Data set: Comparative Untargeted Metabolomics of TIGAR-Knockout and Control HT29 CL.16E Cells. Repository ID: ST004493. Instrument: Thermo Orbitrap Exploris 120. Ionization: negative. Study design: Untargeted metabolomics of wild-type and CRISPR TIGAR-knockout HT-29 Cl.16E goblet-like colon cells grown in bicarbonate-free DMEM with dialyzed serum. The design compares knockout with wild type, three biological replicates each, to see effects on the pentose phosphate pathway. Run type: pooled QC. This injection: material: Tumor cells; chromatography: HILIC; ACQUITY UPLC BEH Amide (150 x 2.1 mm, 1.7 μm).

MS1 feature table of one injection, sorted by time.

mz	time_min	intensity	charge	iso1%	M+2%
942.2630	2.84	1.6e5	-	-	-
514.6610	2.84	1.5e5	-	-	-
889.7568	2.84	1.2e5	-	-	-
964.3420	2.84	1.1e5	-	-	-
1049.6836	2.85	1.6e5	-	-	-
463.6540	2.85	1.3e5	-	-	-
918.2559	2.85	2.4e5	-	-	-
888.5134	2.85	1.7e5	-	-	-
661.9939	2.85	1.5e5	-	-	-
928.6710	2.85	1.3e5	-	-	-
852.5674	2.86	3.9e5	1	56	-
824.5362	2.86	3.5e5	1	48	-
732.4990	2.86	1.2e5	-	-	-
841.2439	2.86	1.1e5	-	-	-
869.3467	2.86	1.4e5	-	-	-
516.9915	2.86	1.2e5	-	-	-
766.9983	2.86	1.2e5	-	-	-
1016.3437	2.87	1.5e5	-	-	-
929.5131	2.87	1.4e5	-	-	-
915.0146	2.87	1.3e5	-	-	-
928.2668	2.87	1.1e5	-	-	-
943.0129	2.87	7.5e5	-	-	-
854.5807	2.87	3.0e5	1	47	42
878.5061	2.87	1.2e5	-	-	-
833.3454	2.87	1.2e5	-	-	-
733.9965	2.87	1.1e5	-	-	-
941.3478	2.88	2.1e5	-	-	-
624.6615	2.89	1.4e5	-	-	-
945.6728	2.89	1.1e5	-	-	-
787.6654	2.89	1.1e5	-	-	-
903.5089	2.89	1.6e5	-	-	-
944.3416	2.89	1.1e5	-	-	-
828.5672	2.90	6.4e5	-	-	-
729.0037	2.90	2.3e5	-	-	-
798.5193	2.90	2.1e5	1	51	-
926.0069	2.90	1.3e5	-	-	-
964.3430	2.90	1.2e5	-	-	-
769.3323	2.90	1.1e5	-	-	-
463.9875	2.90	1.2e5	-	-	-
904.5069	2.91	1.9e5	1	86	-
902.5069	2.91	1.6e5	-	-	-
862.5104	2.91	1.4e5	-	-	-
1019.0038	2.91	1.2e5	-	-	-
977.6824	2.91	1.2e5	-	-	-
829.5712	2.91	2.9e5	1	83	43
604.3312	2.91	1.4e5	-	-	-
886.5124	2.91	1.1e5	-	-	-
802.5530	2.92	5.4e5	1	46	-
898.4903	2.92	2.5e5	1	38	81
976.0189	2.92	1.3e5	-	-	-
622.6644	2.92	1.2e5	3	64	-
800.5369	2.93	5.8e5	1	56	-
902.2619	2.93	1.7e5	-	-	-
934.9959	2.93	1.3e5	-	-	-
1012.6851	2.93	1.2e5	-	-	-
771.7520	2.93	1.3e5	-	-	-
880.2560	2.93	1.2e5	-	-	-
853.2529	2.93	1.1e5	-	-	-
806.5840	2.94	4.7e5	1	51	39
641.6631	2.94	2.8e5	-	-	-
756.5052	2.94	1.2e5	-	-	-
426.3219	2.94	1.2e5	-	-	-
842.9910	2.94	1.2e5	-	-	-
776.5366	2.95	5.1e5	1	44	-
804.5704	2.95	4.8e5	1	48	-
812.4993	2.95	3.6e5	1	52	-
894.4976	2.95	3.3e5	1	47	56
872.4744	2.95	1.3e5	-	-	-
874.4834	2.95	1.2e5	-	-	-
882.5207	2.95	1.2e5	-	-	-
893.2511	2.95	1.2e5	-	-	-
534.3261	2.95	1.1e5	-	-	-
878.5210	2.96	6.3e5	1	49	85
712.4163	2.96	2.0e5	-	-	-
785.3309	2.96	1.1e5	-	-	-
876.5053	2.96	2.6e5	1	76	-
769.7551	2.96	1.3e5	-	-	-
938.4771	2.96	1.2e5	-	-	-
673.3568	2.97	4.0e5	1	39	37
881.5233	2.97	2.3e5	-	-	-
948.7472	2.97	1.4e5	-	-	-
842.3224	2.97	1.3e5	-	-	-
595.2884	2.97	4.5e5	1	35	-
786.5315	2.97	1.6e5	-	-	-
411.0879	2.97	1.6e5	-	-	-
788.5435	2.97	1.1e5	-	-	-
710.4169	2.98	5.6e5	1	46	-
854.5010	2.98	4.3e5	-	-	-
400.1005	2.98	4.0e5	1	27	-
804.5310	2.98	2.4e5	-	-	-
910.4510	2.98	1.3e5	-	-	-
788.5004	2.99	3.9e5	1	47	-
866.4617	2.99	3.3e5	1	56	-
469.1413	2.99	2.7e5	-	-	-
446.0350	2.99	1.5e5	-	-	-
868.4625	2.99	3.7e5	1	39	-
742.5385	2.99	3.0e5	1	62	-
744.5518	2.99	1.9e5	1	51	-
870.4724	2.99	1.6e5	-	-	-
959.6824	2.99	1.4e5	-	-	-
